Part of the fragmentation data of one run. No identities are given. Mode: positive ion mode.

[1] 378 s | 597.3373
> 226.9463 = 0.10
> 243.1180 = 0.11
> 265.1616 = 0.10
> 291.1404 = 0.15
> 301.1464 = 0.16
> 312.2164 = 0.10
> 322.2702 = 0.20
> 473.3327 = 0.10
> 554.5283 = 0.11
> 595.3828 = 1.00

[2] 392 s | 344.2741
> 109.1018 = 0.70
> 123.1154 = 0.63
> 209.0263 = 0.60
> 240.2673 = 1.00
> 259.8974 = 0.65
> 292.0785 = 0.61
> 299.2554 = 0.70
> 324.9851 = 0.60
> 327.2331 = 0.86
> 342.3405 = 0.80

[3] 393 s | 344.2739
> 149.9634 = 0.52
> 213.1628 = 0.53
> 245.1354 = 0.52
> 249.9558 = 0.59
> 273.7896 = 0.62
> 301.1427 = 0.53
> 327.2354 = 1.00
> 334.8466 = 0.61
> 341.2661 = 0.57
> 342.3364 = 0.61

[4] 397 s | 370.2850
> 117.0746 = 0.45
> 145.1017 = 0.45
> 185.8428 = 0.47
> 191.0481 = 0.49
> 193.1962 = 0.49
> 210.1054 = 0.53
> 275.0948 = 0.43
> 276.8697 = 0.49
> 347.9990 = 0.50
> 368.2589 = 1.00

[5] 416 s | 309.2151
> 128.1323 = 0.75
> 160.9755 = 1.00
> 161.0966 = 0.92
> 189.0431 = 0.76
> 221.1519 = 0.82
> 229.8535 = 0.76
> 239.1444 = 0.82
> 251.9190 = 0.90
> 276.0590 = 0.76
> 286.1924 = 0.73

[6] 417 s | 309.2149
> 128.1052 = 0.89
> 155.1057 = 1.00
> 167.9040 = 0.90
> 191.1743 = 0.95
> 239.9300 = 0.81
> 251.1993 = 0.87
> 265.0944 = 0.97
> 267.8796 = 0.81
> 267.9285 = 0.84
> 267.9741 = 0.84

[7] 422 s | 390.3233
> 149.0268 = 0.82
> 179.1455 = 0.76
> 311.2993 = 0.75
> 322.2648 = 0.79
> 343.8361 = 0.72
> 347.1716 = 0.72
> 347.8095 = 0.75
> 350.1584 = 0.87
> 367.1799 = 0.87
> 388.2621 = 1.00

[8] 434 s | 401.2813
> 96.9369 = 0.53
> 140.0750 = 0.54
> 145.0656 = 0.69
> 231.0859 = 0.60
> 237.2169 = 0.54
> 311.2257 = 0.64
> 323.2160 = 0.71
> 334.3115 = 0.56
> 337.1982 = 0.57
> 399.2349 = 1.00

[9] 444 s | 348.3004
> 165.9507 = 0.92
> 171.1186 = 0.85
> 172.1533 = 0.83
> 179.0044 = 0.78
> 194.9504 = 1.00
> 212.0893 = 0.78
> 293.2834 = 0.83
> 339.8597 = 0.80
> 340.7185 = 0.86
> 345.3963 = 0.94

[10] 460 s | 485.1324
> 207.0281 = 1.00
> 300.0820 = 0.69
> 317.0861 = 0.62
> 319.1349 = 0.66
> 344.0388 = 0.64
> 352.2237 = 0.68
> 353.2513 = 0.60
> 382.1707 = 0.74
> 439.8896 = 0.66
> 483.2632 = 0.67

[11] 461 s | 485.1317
> 177.1089 = 0.87
> 213.0668 = 0.91
> 224.0512 = 0.83
> 228.9616 = 0.94
> 332.6511 = 1.00
> 336.7238 = 0.83
> 410.0535 = 0.84
> 427.2141 = 0.94
> 465.1614 = 0.87
> 477.3837 = 0.81

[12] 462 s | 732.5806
> 125.0006 = 0.09
> 183.9760 = 0.08
> 184.0730 = 1.00
> 185.0759 = 0.22
> 186.0760 = 0.10
> 220.9324 = 0.09
> 279.2547 = 0.10
> 506.7141 = 0.09
> 727.4616 = 0.08
> 728.4632 = 0.08

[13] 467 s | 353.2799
> 129.0008 = 0.54
> 161.1270 = 0.55
> 185.1734 = 0.51
> 238.0234 = 0.52
> 246.1768 = 0.50
> 288.1343 = 0.46
> 310.1877 = 0.50
> 331.0927 = 0.49
> 338.3424 = 1.00
> 350.2626 = 0.55

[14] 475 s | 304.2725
> 124.1175 = 0.45
> 209.8902 = 0.46
> 214.1689 = 0.59
> 250.0815 = 0.44
> 252.0454 = 0.44
> 272.7142 = 0.63
> 278.6899 = 0.49
> 289.9575 = 0.50
> 301.1997 = 0.46
> 302.2468 = 1.00

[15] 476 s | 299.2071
> 104.1187 = 0.57
> 140.1161 = 0.51
> 141.1625 = 0.50
> 177.1620 = 0.45
> 219.2097 = 0.81
> 259.1316 = 0.60
> 266.8975 = 0.59
> 282.2984 = 0.50
> 296.7313 = 0.63
> 297.2893 = 1.00

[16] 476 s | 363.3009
> 164.0800 = 0.20
> 204.0771 = 0.20
> 233.0832 = 0.21
> 253.0919 = 0.21
> 299.2005 = 0.24
> 304.2575 = 1.00
> 305.2627 = 0.31
> 320.2304 = 0.20
> 325.7532 = 0.20
> 336.2167 = 0.22

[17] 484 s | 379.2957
> 162.9656 = 0.56
> 276.8494 = 0.60
> 293.1805 = 0.83
> 311.1827 = 0.69
> 325.8823 = 0.54
> 352.2012 = 0.55
> 376.3213 = 1.00
> 376.7711 = 0.53
> 377.1989 = 0.65
> 377.3264 = 0.85

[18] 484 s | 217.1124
> 126.8922 = 0.53
> 136.9933 = 0.45
> 138.8578 = 0.63
> 149.0070 = 0.48
> 174.0457 = 0.74
> 174.1192 = 0.79
> 176.0065 = 1.00
> 177.9545 = 0.69
> 192.7676 = 0.85
> 215.1189 = 0.60

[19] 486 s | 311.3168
> 100.0763 = 0.07
> 135.0464 = 0.07
> 162.0982 = 0.07
> 187.9968 = 0.08
> 227.0750 = 0.09
> 246.3078 = 0.08
> 268.3004 = 1.00
> 269.3018 = 0.14
> 293.1743 = 0.08
> 309.1333 = 0.17

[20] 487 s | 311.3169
> 162.9733 = 0.06
> 167.9661 = 0.07
> 202.0529 = 0.06
> 211.0187 = 0.06
> 247.3080 = 0.07
> 266.0790 = 0.07
> 268.2993 = 1.00
> 269.3001 = 0.37
> 276.2739 = 0.11
> 309.1285 = 0.12

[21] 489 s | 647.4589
> 117.9048 = 0.03
> 234.1263 = 0.02
> 239.0991 = 0.03
> 343.1944 = 1.00
> 343.6925 = 0.03
> 344.1957 = 0.14
> 345.2010 = 0.02
> 361.2033 = 0.22
> 362.2068 = 0.04
> 628.6000 = 0.03

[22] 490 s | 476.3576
> 147.1144 = 0.08
> 193.1194 = 0.11
> 207.1381 = 0.09
> 305.2487 = 0.15
> 343.1937 = 1.00
> 344.1966 = 0.14
> 345.2034 = 0.07
> 361.2037 = 0.21
> 411.2268 = 0.07
> 474.3242 = 0.10

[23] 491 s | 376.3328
> 166.0096 = 0.42
> 182.0033 = 0.64
> 188.0323 = 0.40
> 197.0226 = 0.37
> 222.0278 = 0.43
> 232.0546 = 0.41
> 325.0102 = 0.40
> 356.3466 = 0.44
> 358.1582 = 1.00
> 374.2994 = 0.57

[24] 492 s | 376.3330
> 116.1143 = 0.84
> 131.0675 = 0.73
> 184.0705 = 0.71
> 204.1795 = 0.81
> 265.2522 = 0.81
> 293.1711 = 0.79
> 304.1174 = 0.84
> 343.3051 = 0.78
> 358.1536 = 0.82
> 374.3031 = 1.00

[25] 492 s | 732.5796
> 178.0926 = 0.08
> 184.0729 = 1.00
> 185.0791 = 0.09
> 281.6870 = 0.08
> 376.3187 = 0.24
> 377.3257 = 0.11
> 382.8479 = 0.08
> 547.2623 = 0.09
> 643.3934 = 0.10
> 694.7623 = 0.08

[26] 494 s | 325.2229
> 105.0730 = 0.93
> 156.1384 = 0.72
> 169.8122 = 0.75
> 177.1700 = 0.81
> 189.0077 = 1.00
> 217.1138 = 0.81
> 261.9036 = 0.83
> 276.1617 = 0.81
> 323.2233 = 0.85
> 323.2662 = 0.87

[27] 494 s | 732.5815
> 166.0636 = 0.08
> 184.0726 = 1.00
> 299.7549 = 0.10
> 376.3198 = 0.25
> 377.3312 = 0.10
> 379.2821 = 0.52
> 380.2869 = 0.12
> 551.8985 = 0.08
> 590.9177 = 0.09
> 729.4716 = 0.14

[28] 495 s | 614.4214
> 156.9947 = 0.09
> 224.0504 = 0.10
> 248.0628 = 0.10
> 275.0704 = 0.13
> 277.0917 = 0.12
> 278.0932 = 0.09
> 332.1638 = 0.12
> 334.1591 = 1.00
> 335.1633 = 0.43
> 352.1695 = 0.08

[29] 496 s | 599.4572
> 256.1714 = 0.05
> 304.2182 = 0.05
> 316.2544 = 0.05
> 319.1945 = 1.00
> 320.1984 = 0.13
> 337.2045 = 0.92
> 338.2080 = 0.30
> 339.2027 = 0.06
> 355.2123 = 0.11
> 356.2177 = 0.06

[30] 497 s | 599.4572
> 179.1082 = 0.05
> 298.1036 = 0.05
> 319.1934 = 0.67
> 320.1944 = 0.11
> 321.2374 = 0.06
> 337.2048 = 1.00
> 338.2080 = 0.15
> 355.2097 = 0.07
> 596.3793 = 0.07
> 597.4009 = 0.08

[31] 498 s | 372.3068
> 268.3020 = 0.79
> 278.0856 = 0.50
> 285.1735 = 0.60
> 291.9459 = 0.49
> 292.3166 = 0.49
> 292.8645 = 0.47
> 318.3734 = 0.48
> 325.2050 = 0.66
> 326.2879 = 0.92
> 355.2652 = 1.00

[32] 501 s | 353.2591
> 98.0388 = 0.46
> 157.1218 = 0.46
> 187.1631 = 0.45
> 244.1022 = 0.57
> 255.1279 = 1.00
> 313.3174 = 0.47
> 319.0873 = 0.47
> 324.8274 = 0.53
> 330.1521 = 0.50
> 338.3357 = 0.52

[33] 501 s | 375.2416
> 154.9869 = 0.27
> 205.9258 = 0.24
> 237.0606 = 0.26
> 250.1853 = 0.24
> 317.2774 = 0.24
> 326.2848 = 0.35
> 334.1587 = 0.26
> 372.2938 = 1.00
> 373.2317 = 0.26
> 373.2928 = 0.42

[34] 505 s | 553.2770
> 129.0506 = 0.32
> 158.1460 = 0.32
> 158.9707 = 0.36
> 200.9545 = 0.32
> 272.1528 = 0.30
> 319.8094 = 0.29
> 402.7705 = 0.35
> 419.1860 = 0.37
> 507.0280 = 0.35
> 551.3483 = 1.00

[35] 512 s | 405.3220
> 184.0748 = 0.74
> 241.8603 = 0.80
> 250.1829 = 1.00
> 273.8226 = 0.77
> 291.9122 = 0.79
> 313.2134 = 0.79
> 319.1914 = 0.73
> 337.1660 = 0.68
> 356.0690 = 0.70
> 386.7585 = 0.73

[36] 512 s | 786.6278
> 125.0012 = 0.12
> 146.9838 = 0.10
> 184.0732 = 1.00
> 194.2096 = 0.09
> 427.3666 = 0.11
> 443.3056 = 0.09
> 765.1671 = 0.09
> 782.5662 = 0.11
> 783.5767 = 0.23
> 784.5752 = 0.13

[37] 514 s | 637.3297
> 147.1138 = 0.34
> 239.0472 = 0.39
> 337.0193 = 1.00
> 339.2869 = 0.70
> 393.0834 = 0.88
> 469.1114 = 0.47
> 525.1778 = 0.48
> 581.2452 = 1.00
> 582.2441 = 0.39
> 634.4664 = 0.30

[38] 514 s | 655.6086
> 339.2866 = 1.00
> 340.2897 = 0.27
> 341.2869 = 0.04
> 581.2350 = 0.03
> 637.3040 = 0.05
> 638.3067 = 0.02

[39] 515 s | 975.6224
> 339.2851 = 0.20
> 363.2186 = 0.03
> 637.3015 = 0.05
> 638.3013 = 0.04
> 659.2855 = 1.00
> 659.7979 = 0.04
> 660.2888 = 0.43
> 661.2908 = 0.09
> 661.4990 = 0.03
> 662.2875 = 0.03

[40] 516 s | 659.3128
> 339.2875 = 0.27
> 340.2906 = 0.13
> 346.2101 = 0.04
> 351.2264 = 1.00
> 352.2294 = 0.34
> 353.2357 = 0.05
> 391.1638 = 0.07
> 392.1646 = 0.03
> 638.3084 = 0.05
> 639.3095 = 0.05

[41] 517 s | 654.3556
> 337.0207 = 0.09
> 339.2869 = 0.18
> 345.2100 = 0.37
> 346.2137 = 0.13
> 351.2268 = 1.00
> 352.2299 = 0.19
> 363.2177 = 0.12
> 525.1804 = 0.09
> 637.3025 = 0.31
> 638.3076 = 0.12

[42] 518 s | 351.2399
> 111.1163 = 0.27
> 162.0273 = 0.31
> 189.0732 = 0.29
> 220.8673 = 0.32
> 279.1383 = 0.31
> 301.7143 = 0.27
> 338.2003 = 0.31
> 346.2344 = 0.32
> 349.1843 = 1.00
> 349.2394 = 0.30

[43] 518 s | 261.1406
> 112.9652 = 0.85
> 125.0968 = 0.69
> 133.1024 = 1.00
> 193.0412 = 0.51
> 212.9826 = 0.63
> 219.0880 = 0.73
> 219.9576 = 0.60
> 258.1812 = 0.61

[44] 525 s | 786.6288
> 146.9866 = 0.10
> 184.0734 = 1.00
> 185.0748 = 0.14
> 226.9492 = 0.11
> 340.3002 = 0.11
> 598.5056 = 0.08
> 716.9936 = 0.08
> 756.5438 = 0.08
> 782.5627 = 0.16
> 784.5823 = 0.35

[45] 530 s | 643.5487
> 301.2101 = 1.00
> 302.2128 = 0.28
> 365.3013 = 0.95
> 366.3062 = 0.18
> 387.2827 = 0.12
> 388.2873 = 0.10
> 600.4095 = 0.05
> 601.4434 = 0.05
> 628.6032 = 0.05
> 641.4016 = 0.06

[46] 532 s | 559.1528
> 129.0709 = 0.14
> 225.0558 = 0.21
> 270.9724 = 0.16
> 301.2104 = 1.00
> 303.2161 = 0.23
> 357.0696 = 0.39
> 371.0967 = 0.26
> 372.0956 = 0.39
> 373.0992 = 0.35
> 374.0992 = 0.45

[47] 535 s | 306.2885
> 95.0965 = 1.00
> 114.0674 = 0.85
> 167.1033 = 0.85
> 211.2672 = 0.70
> 222.0782 = 0.71
> 227.8851 = 0.88
> 237.1003 = 0.71
> 259.2339 = 0.76
> 277.0415 = 0.83
> 301.8041 = 0.80

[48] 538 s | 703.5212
> 184.0725 = 0.20
> 250.1383 = 0.11
> 365.3023 = 0.25
> 370.2901 = 0.14
> 371.2243 = 1.00
> 372.2322 = 0.46
> 377.2361 = 0.17
> 389.2384 = 0.11
> 659.4901 = 0.12
> 701.3330 = 0.12

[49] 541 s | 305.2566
> 145.1016 = 0.81
> 149.0195 = 0.70
> 158.9791 = 1.00
> 218.8702 = 0.82
> 220.0639 = 0.90
> 240.8124 = 0.89
> 246.9609 = 0.80
> 247.1047 = 0.72
> 270.8774 = 0.84
> 281.8673 = 0.72

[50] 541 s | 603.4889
> 158.9952 = 0.10
> 166.0224 = 0.09
> 219.1794 = 0.11
> 321.2082 = 1.00
> 322.2133 = 0.18
> 339.2188 = 0.92
> 340.2263 = 0.12
> 357.2280 = 0.31
> 358.2344 = 0.10
> 601.4876 = 0.13

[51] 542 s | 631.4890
> 165.1266 = 0.08
> 183.0948 = 0.10
> 233.0316 = 0.08
> 251.0516 = 0.08
> 327.2281 = 1.00
> 328.2273 = 0.29
> 328.9786 = 0.10
> 347.1496 = 0.08
> 629.3415 = 0.08
> 629.4880 = 0.08

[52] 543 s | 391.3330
> 113.9932 = 0.76
> 241.0503 = 0.75
> 263.0826 = 0.83
> 272.2085 = 0.86
> 321.6621 = 0.75
> 327.2243 = 0.88
> 336.1767 = 0.76
> 341.2551 = 0.86
> 389.1006 = 0.81
> 389.1508 = 1.00

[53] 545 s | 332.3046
> 121.0644 = 0.81
> 143.0407 = 0.84
> 177.1221 = 1.00
> 192.1770 = 0.87
> 204.0287 = 0.84
> 282.2781 = 0.81
> 308.9029 = 0.78
> 313.2751 = 0.92
> 321.0305 = 0.83
> 330.1954 = 0.81

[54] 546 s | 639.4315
> 145.0727 = 0.03
> 151.1350 = 0.03
> 199.1020 = 0.03
> 290.8591 = 0.03
> 327.2244 = 0.06
> 328.2352 = 0.04
> 330.2822 = 0.03
> 332.2914 = 1.00
> 333.2956 = 0.25
> 593.4006 = 0.03

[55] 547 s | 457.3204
> 177.1196 = 0.31
> 243.1737 = 0.30
> 301.1819 = 0.60
> 320.8738 = 0.33
> 332.2920 = 0.50
> 345.1851 = 0.40
> 401.2784 = 0.32
> 408.3030 = 0.32
> 418.1830 = 0.38
> 455.2761 = 1.00

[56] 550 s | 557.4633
> 129.0674 = 0.15
> 158.9785 = 0.30
> 160.9738 = 0.15
> 203.0639 = 0.12
> 207.0981 = 0.10
> 275.0367 = 0.15
> 277.0347 = 0.39
> 284.2942 = 1.00
> 286.3003 = 0.11
> 418.2483 = 0.12

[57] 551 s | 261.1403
> 98.9738 = 0.40
> 131.0011 = 0.63
> 165.1674 = 0.40
> 166.1687 = 0.40
> 199.1395 = 0.51
> 208.1448 = 0.45
> 217.1438 = 1.00
> 226.1431 = 0.44
> 235.9073 = 0.48
> 259.0770 = 0.43

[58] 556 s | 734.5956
> 95.9307 = 0.07
> 166.0610 = 0.07
> 184.0729 = 1.00
> 185.0760 = 0.12
> 213.0785 = 0.08
> 213.9302 = 0.07
> 381.2959 = 0.33
> 385.2301 = 0.06
> 491.4127 = 0.07
> 732.5522 = 0.42

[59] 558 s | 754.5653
> 112.1000 = 0.09
> 184.0726 = 1.00
> 185.0706 = 0.13
> 353.2444 = 0.08
> 354.2543 = 0.08
> 393.2883 = 0.08
> 401.2267 = 0.09
> 549.5173 = 0.09
> 612.8856 = 0.08
> 750.7128 = 0.08

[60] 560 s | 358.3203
> 123.1201 = 0.39
> 135.9339 = 0.35
> 184.9816 = 0.41
> 203.0869 = 0.35
> 232.0702 = 0.35
> 267.2701 = 1.00
> 288.9189 = 0.37
> 341.3063 = 0.90
> 342.3133 = 0.57
> 356.3399 = 0.34

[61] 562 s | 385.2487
> 115.0749 = 0.43
> 133.0866 = 0.50
> 179.8762 = 0.36
> 275.2733 = 0.43
> 287.1361 = 0.38
> 315.2220 = 0.72
> 363.2682 = 0.39
> 375.0025 = 0.39
> 382.3051 = 1.00
> 383.2963 = 0.44

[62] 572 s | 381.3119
> 185.0409 = 0.48
> 214.7955 = 0.46
> 215.1893 = 0.51
> 250.0943 = 0.51
> 269.2527 = 0.50
> 309.3265 = 0.52
> 315.2328 = 0.46
> 347.7430 = 0.56
> 363.3362 = 0.44
> 379.2511 = 1.00

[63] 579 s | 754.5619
> 135.1115 = 0.09
> 183.0867 = 0.10
> 184.0730 = 1.00
> 185.0741 = 0.12
> 226.0001 = 0.08
> 243.8475 = 0.09
> 389.3096 = 0.12
> 439.2206 = 0.10
> 573.4869 = 0.09
> 598.8950 = 0.08

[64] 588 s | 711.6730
> 266.9559 = 0.07
> 367.3188 = 1.00
> 367.3600 = 0.07
> 367.7099 = 0.06
> 368.3223 = 0.15
> 369.3231 = 0.12
> 385.2416 = 0.07
> 442.8865 = 0.07
> 708.4348 = 0.06
> 709.1729 = 0.12

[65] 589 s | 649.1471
> 135.0746 = 0.90
> 158.9681 = 0.78
> 184.0572 = 0.88
> 269.2854 = 0.93
> 278.2453 = 0.83
> 283.1081 = 1.00
> 301.2138 = 0.84
> 442.8703 = 0.90
> 647.0174 = 0.96
> 647.4348 = 0.87

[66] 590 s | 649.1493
> 184.0717 = 0.76
> 220.0822 = 0.81
> 323.2278 = 0.89
> 365.7482 = 0.80
> 515.3585 = 0.80
> 525.3014 = 0.87
> 643.6613 = 0.84
> 644.2772 = 0.81
> 645.3988 = 0.77
> 647.5444 = 1.00

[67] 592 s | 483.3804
> 99.0282 = 0.43
> 140.1056 = 0.29
> 172.0778 = 0.49
> 193.1740 = 0.26
> 281.2264 = 0.30
> 324.2731 = 1.00
> 325.2726 = 0.44
> 441.2932 = 0.39
> 442.2982 = 0.31
> 481.2610 = 0.70

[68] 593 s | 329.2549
> 217.1051 = 0.25
> 267.2696 = 0.28
> 268.2693 = 0.36
> 284.0629 = 0.20
> 285.2778 = 0.21
> 286.2802 = 1.00
> 287.2876 = 0.24
> 289.3313 = 0.21
> 304.2920 = 0.25
> 312.0161 = 0.20

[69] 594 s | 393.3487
> 149.0215 = 0.95
> 225.1217 = 1.00
> 239.2468 = 0.85
> 262.2507 = 0.83
> 305.2146 = 0.83
> 311.8825 = 0.83
> 319.1338 = 0.77
> 332.3358 = 0.78
> 378.3575 = 0.83
> 391.2002 = 0.82

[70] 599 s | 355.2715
> 116.9906 = 0.76
> 123.1199 = 0.65
> 155.1381 = 0.68
> 163.1497 = 0.66
> 177.1684 = 0.76
> 285.1434 = 0.67
> 294.2827 = 1.00
> 298.9700 = 0.64
> 312.2988 = 0.70
> 353.2668 = 0.86

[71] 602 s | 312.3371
> 107.0852 = 0.72
> 107.9681 = 1.00
> 128.1414 = 0.69
> 181.1537 = 0.72
> 193.9436 = 0.72
> 213.1976 = 0.90
> 234.2480 = 0.73
> 246.0583 = 0.98
> 275.2632 = 0.69
> 280.7230 = 0.96

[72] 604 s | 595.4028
> 386.3084 = 0.68
> 441.2636 = 0.66
> 461.8806 = 0.66
> 480.7541 = 0.76
> 525.2911 = 1.00
> 525.3785 = 0.84
> 526.3030 = 0.79
> 530.2509 = 0.81
> 557.0419 = 0.65
> 559.2933 = 0.76

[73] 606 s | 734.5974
> 125.0048 = 0.05
> 135.8363 = 0.06
> 184.0728 = 1.00
> 185.0770 = 0.17
> 332.8838 = 0.06
> 437.1946 = 0.05
> 460.1296 = 0.06
> 589.3423 = 0.05
> 675.5424 = 0.06
> 732.5548 = 0.20

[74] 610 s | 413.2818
> 189.0106 = 0.84
> 191.9926 = 0.76
> 289.3079 = 0.61
> 301.1389 = 0.96
> 302.1470 = 1.00
> 321.7838 = 0.61
> 341.1636 = 0.63
> 386.2661 = 0.58
> 410.2839 = 0.68
> 411.3041 = 0.56

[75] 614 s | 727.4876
> 184.0739 = 0.17
> 591.4955 = 0.17
> 667.2010 = 0.21
> 668.1968 = 0.19
> 669.1986 = 0.14
> 683.2328 = 1.00
> 684.2360 = 0.70
> 685.2298 = 0.97
> 686.2364 = 0.34
> 725.2554 = 0.25

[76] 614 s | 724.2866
> 124.9967 = 0.07
> 184.0747 = 0.12
> 433.1191 = 0.07
> 627.1689 = 0.11
> 667.2014 = 0.07
> 668.1975 = 0.08
> 683.2311 = 1.00
> 684.2368 = 0.42
> 685.2311 = 0.73
> 686.2297 = 0.22

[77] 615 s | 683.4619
> 336.9285 = 0.31
> 342.3290 = 0.34
> 361.0529 = 0.33
> 617.5131 = 0.60
> 643.2895 = 1.00
> 644.3093 = 0.58
> 647.9028 = 0.32
> 663.2504 = 0.34
> 663.7898 = 0.40
> 681.5691 = 0.49

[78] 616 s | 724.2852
> 184.0727 = 0.20
> 385.2351 = 0.31
> 588.5281 = 0.31
> 683.2326 = 1.00
> 684.2335 = 0.47
> 685.2322 = 0.60
> 686.2383 = 0.29
> 720.5479 = 0.18
> 721.5864 = 0.42
> 722.5068 = 0.33

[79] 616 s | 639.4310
> 156.0762 = 0.89
> 162.9932 = 0.72
> 259.0836 = 0.86
> 302.1397 = 0.80
> 313.2788 = 0.72
> 363.9252 = 0.75
> 515.4622 = 0.70
> 553.2827 = 1.00
> 567.3373 = 0.70
> 574.1742 = 0.76

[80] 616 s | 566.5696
> 226.9519 = 0.43
> 253.2661 = 0.15
> 264.2685 = 1.00
> 265.2701 = 0.27
> 282.2774 = 0.19
> 362.9257 = 0.19
> 430.9142 = 0.27
> 530.5322 = 0.16
> 548.5411 = 0.74
> 549.5433 = 0.64

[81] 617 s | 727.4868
> 184.0730 = 0.74
> 247.2109 = 0.39
> 362.9376 = 0.47
> 393.3003 = 1.00
> 588.5275 = 0.44
> 589.5266 = 0.43
> 591.4905 = 0.48
> 683.2477 = 0.53
> 684.2719 = 0.43
> 685.2236 = 0.70

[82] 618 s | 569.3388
> 226.9483 = 0.13
> 252.2695 = 0.13
> 264.2679 = 1.00
> 265.2726 = 0.13
> 275.0384 = 0.13
> 362.9257 = 0.17
> 363.9212 = 0.14
> 531.5330 = 0.15
> 548.5405 = 0.27
> 549.5437 = 0.38

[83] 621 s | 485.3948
> 172.0872 = 0.26
> 209.1271 = 0.26
> 234.8208 = 0.24
> 245.0233 = 0.24
> 268.3000 = 0.29
> 276.1484 = 0.23
> 281.3104 = 0.24
> 326.2872 = 1.00
> 483.2605 = 0.44
> 483.3524 = 0.23

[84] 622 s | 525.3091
> 125.0190 = 0.67
> 126.9909 = 0.75
> 264.1743 = 0.62
> 269.9582 = 0.79
> 323.1087 = 0.75
> 356.8953 = 0.64
> 447.7189 = 0.64
> 481.2386 = 0.72
> 523.2422 = 0.62
> 523.2770 = 1.00

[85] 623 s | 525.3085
> 130.0787 = 0.97
> 184.8975 = 0.84
> 232.1487 = 0.83
> 271.2313 = 0.73
> 378.7600 = 0.72
> 381.9494 = 0.68
> 383.9622 = 0.68
> 419.2132 = 0.72
> 422.1634 = 0.71
> 523.3079 = 1.00

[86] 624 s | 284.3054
> 123.0801 = 0.70
> 156.1358 = 0.62
> 201.0559 = 0.67
> 205.0673 = 0.64
> 212.2081 = 0.91
> 220.1524 = 0.62
> 220.2085 = 0.79
> 240.2693 = 0.74
> 266.2867 = 1.00
> 281.9775 = 0.66

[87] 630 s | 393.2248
> 149.0207 = 1.00
> 158.9626 = 0.54
> 226.9521 = 0.49
> 247.9968 = 0.49
> 265.9622 = 0.64
> 298.0178 = 0.46
> 316.1799 = 0.58
> 327.2378 = 0.49
> 333.3482 = 0.58
> 391.3179 = 0.50

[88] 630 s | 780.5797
> 146.9826 = 0.13
> 158.9756 = 0.10
> 184.0724 = 1.00
> 226.9531 = 0.10
> 427.2822 = 0.15
> 442.2964 = 0.12
> 575.5045 = 0.20
> 597.4841 = 0.14
> 645.5482 = 0.15
> 663.5422 = 0.10

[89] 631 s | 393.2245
> 151.0273 = 0.87
> 209.2247 = 0.73
> 226.9549 = 0.87
> 285.9836 = 0.84
> 325.6811 = 0.84
> 333.2462 = 0.73
> 363.9653 = 0.78
> 390.3422 = 1.00
> 391.1956 = 0.79
> 391.3333 = 0.78

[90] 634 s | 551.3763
> 127.0401 = 0.80
> 226.9599 = 0.97
> 230.1130 = 1.00
> 289.1787 = 0.87
> 333.1665 = 0.87
> 348.8714 = 0.76
> 528.2781 = 0.89
> 547.3226 = 0.84
> 548.3459 = 0.83
> 549.4191 = 0.86

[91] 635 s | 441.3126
> 214.0756 = 0.84
> 289.6897 = 0.78
> 293.0994 = 0.80
> 340.8543 = 0.75
> 341.9644 = 0.83
> 350.3369 = 0.78
> 353.1428 = 0.81
> 399.2323 = 0.90
> 400.0516 = 0.93
> 439.2825 = 1.00

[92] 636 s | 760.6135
> 164.8402 = 0.09
> 184.0722 = 1.00
> 210.0775 = 0.08
> 223.2151 = 0.09
> 226.9509 = 0.16
> 371.1016 = 0.11
> 430.9094 = 0.08
> 556.8569 = 0.08
> 757.5674 = 0.11
> 758.5652 = 0.22

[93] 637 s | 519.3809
> 133.0793 = 0.33
> 268.3062 = 0.32
> 278.2850 = 0.29
> 326.2860 = 0.77
> 329.2820 = 0.35
> 416.3508 = 0.68
> 485.2744 = 0.31
> 517.2239 = 0.38
> 517.3134 = 0.37
> 517.3737 = 1.00

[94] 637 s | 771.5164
> 158.9632 = 0.48
> 184.0754 = 1.00
> 195.0002 = 0.23
> 226.9502 = 0.64
> 430.9110 = 0.40
> 633.6097 = 0.23
> 767.5679 = 0.26
> 768.5767 = 0.43
> 769.5190 = 0.34
> 769.5984 = 0.38

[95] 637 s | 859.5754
> 226.9535 = 0.18
> 264.1836 = 0.10
> 314.9707 = 0.11
> 430.9182 = 0.10
> 432.6545 = 0.10
> 441.2933 = 1.00
> 442.3015 = 0.27
> 583.9105 = 0.10
> 645.9029 = 0.11
> 785.3003 = 0.10

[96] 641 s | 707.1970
> 217.1048 = 0.73
> 226.0419 = 0.61
> 226.9529 = 0.63
> 297.0808 = 0.68
> 371.1055 = 0.80
> 373.1022 = 0.72
> 375.0953 = 0.64
> 445.1235 = 1.00
> 447.1178 = 0.81
> 448.1155 = 0.80

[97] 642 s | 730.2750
> 184.0723 = 0.24
> 265.9654 = 0.14
> 285.0371 = 0.12
> 445.1237 = 0.11
> 467.1057 = 0.11
> 726.1318 = 0.11
> 727.1469 = 0.20
> 727.4582 = 1.00
> 728.1252 = 0.16
> 728.4584 = 0.57

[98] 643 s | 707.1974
> 223.0645 = 0.67
> 225.0564 = 0.61
> 355.0665 = 0.69
> 356.0641 = 0.56
> 371.1012 = 0.66
> 372.0999 = 0.80
> 373.1013 = 0.67
> 430.0909 = 0.75
> 431.0805 = 0.81
> 446.1161 = 1.00

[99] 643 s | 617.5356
> 123.1220 = 0.66
> 167.0880 = 0.61
> 313.8741 = 0.51
> 322.9763 = 0.53
> 430.9023 = 0.50
> 458.1171 = 0.66
> 494.2081 = 0.52
> 614.3422 = 0.94
> 614.4046 = 0.53
> 615.3441 = 1.00

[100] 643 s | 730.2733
> 161.1674 = 0.09
> 184.0710 = 0.35
> 226.9491 = 0.13
> 541.1238 = 0.12
> 542.1255 = 0.09
> 726.1435 = 0.15
> 727.1475 = 0.13
> 727.4575 = 1.00
> 728.4586 = 0.58
> 728.5383 = 0.18

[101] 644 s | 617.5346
> 201.0805 = 0.71
> 268.3065 = 0.70
> 280.2662 = 0.57
> 311.1238 = 0.57
> 313.2680 = 0.62
> 339.2841 = 0.77
> 441.2993 = 0.78
> 528.3740 = 0.60
> 584.8682 = 0.65
> 614.3524 = 1.00

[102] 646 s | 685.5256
> 129.9856 = 0.10
> 158.9626 = 0.15
> 334.1660 = 0.10
> 361.2607 = 0.14
> 441.2983 = 0.10
> 617.5105 = 0.92
> 617.5881 = 0.10
> 618.5146 = 0.51
> 683.3770 = 0.14
> 683.4300 = 1.00

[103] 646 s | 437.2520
> 158.1009 = 0.98
> 231.1040 = 0.88
> 233.0527 = 1.00
> 315.1478 = 0.80
> 349.1874 = 0.95
> 349.3435 = 0.78
> 377.1663 = 0.77
> 401.7806 = 0.87
> 431.2245 = 0.93
> 435.2458 = 0.88

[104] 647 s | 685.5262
> 195.1841 = 0.09
> 265.1455 = 0.08
> 271.0850 = 0.13
> 272.0784 = 0.09
> 362.9268 = 0.14
> 435.1877 = 0.09
> 617.5085 = 1.00
> 618.5151 = 0.29
> 683.4324 = 0.75
> 683.5959 = 0.16

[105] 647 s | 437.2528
> 196.1888 = 0.81
> 223.0342 = 0.78
> 241.0443 = 0.74
> 315.1552 = 0.94
> 325.2582 = 0.84
> 399.2210 = 0.77
> 418.2200 = 1.00
> 419.3681 = 0.75
> 435.7025 = 0.75
> 435.7482 = 0.85

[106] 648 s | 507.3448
> 129.9902 = 0.27
> 186.8857 = 0.26
> 195.2256 = 0.26
> 215.0870 = 0.25
> 377.2437 = 0.27
> 389.1840 = 0.26
> 437.2289 = 0.54
> 441.2992 = 1.00
> 503.3388 = 0.30
> 505.4254 = 0.37

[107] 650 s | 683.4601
> 220.1257 = 0.07
> 242.9317 = 0.08
> 318.0609 = 0.07
> 447.5417 = 0.07
> 508.4485 = 0.07
> 617.5091 = 1.00
> 618.5153 = 0.37
> 618.7589 = 0.07
> 679.4793 = 0.09
> 681.4099 = 0.17

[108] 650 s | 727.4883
> 133.9829 = 0.83
> 169.0454 = 0.73
> 227.2038 = 0.73
> 243.9436 = 0.96
> 383.0033 = 0.80
> 584.3533 = 0.86
> 618.5176 = 1.00
> 717.1792 = 0.76
> 724.1458 = 0.74
> 724.4189 = 0.77

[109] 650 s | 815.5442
> 129.1544 = 0.62
> 158.9625 = 0.54
> 184.0761 = 1.00
> 226.9476 = 0.82
> 248.2097 = 0.55
> 342.2072 = 0.56
> 395.8606 = 0.58
> 481.2529 = 0.58
> 488.8796 = 0.82
> 631.4938 = 0.55

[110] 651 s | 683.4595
> 301.2272 = 0.12
> 339.2919 = 0.10
> 361.2871 = 0.10
> 548.3330 = 0.11
> 613.3285 = 0.17
> 617.5099 = 1.00
> 618.5154 = 0.56
> 627.5206 = 0.10
> 681.3478 = 0.16
> 681.4073 = 0.17

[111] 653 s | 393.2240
> 149.0221 = 0.79
> 182.1323 = 0.96
> 253.1174 = 1.00
> 259.9137 = 0.87
> 301.1446 = 0.96
> 326.0622 = 0.78
> 337.0564 = 0.88
> 364.2658 = 0.81
> 391.2066 = 0.99
> 391.2529 = 0.79

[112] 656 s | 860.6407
> 368.3397 = 0.06
> 426.2648 = 0.08
> 441.2977 = 1.00
> 442.2378 = 0.10
> 442.3019 = 0.46
> 443.3011 = 0.09
> 725.9117 = 0.06
> 791.4908 = 0.06
> 825.6981 = 0.07
> 858.1736 = 0.07

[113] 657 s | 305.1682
> 105.0627 = 0.30
> 122.0955 = 0.30
> 128.0895 = 0.29
> 158.1809 = 0.38
> 235.2110 = 0.36
> 238.1830 = 0.30
> 272.2248 = 0.34
> 276.0524 = 0.34
> 303.1025 = 1.00
> 303.1358 = 0.47

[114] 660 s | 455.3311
> 174.0827 = 0.64
> 316.6793 = 0.66
> 329.1917 = 0.69
> 333.1416 = 0.93
> 371.1366 = 1.00
> 385.1960 = 0.65
> 409.3131 = 0.71
> 434.2213 = 0.69
> 441.3226 = 0.90
> 452.1122 = 0.71

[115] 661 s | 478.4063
> 133.0888 = 0.42
> 151.1523 = 0.38
> 225.1368 = 0.38
> 226.9494 = 0.40
> 301.1862 = 0.45
> 409.3042 = 0.69
> 413.9671 = 0.42
> 441.2970 = 1.00
> 475.7773 = 0.44
> 476.3489 = 0.38

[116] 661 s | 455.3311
> 173.0856 = 0.81
> 257.0925 = 0.53
> 315.1592 = 0.75
> 329.1714 = 0.72
> 416.3991 = 0.47
> 418.4843 = 0.48
> 452.2726 = 0.49
> 452.5180 = 0.52
> 453.2470 = 0.53
> 453.2943 = 1.00

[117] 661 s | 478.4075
> 129.9834 = 0.29
> 152.0635 = 0.32
> 216.0217 = 0.29
> 226.1647 = 0.32
> 264.2649 = 0.44
> 276.9789 = 0.36
> 409.3055 = 0.29
> 441.2967 = 1.00
> 459.2739 = 0.28
> 476.4195 = 0.50

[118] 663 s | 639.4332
> 119.0916 = 0.92
> 135.0029 = 0.82
> 170.0949 = 0.75
> 275.1411 = 0.84
> 339.2808 = 0.73
> 505.8909 = 0.77
> 570.4051 = 0.74
> 578.9371 = 0.86
> 617.5787 = 0.77
> 637.5936 = 1.00

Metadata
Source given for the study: Homo sapiens
MS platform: maXis
Preparation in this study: Samples extracted with ethyl acetate or methanol; analysed by LC-MS/MS on a maXis qTOF instrument.
Sample: extract: ethyl acetate; clinical group: cystic fibrosis
Study: Lung cysticFibrosis tandemMS
Accession: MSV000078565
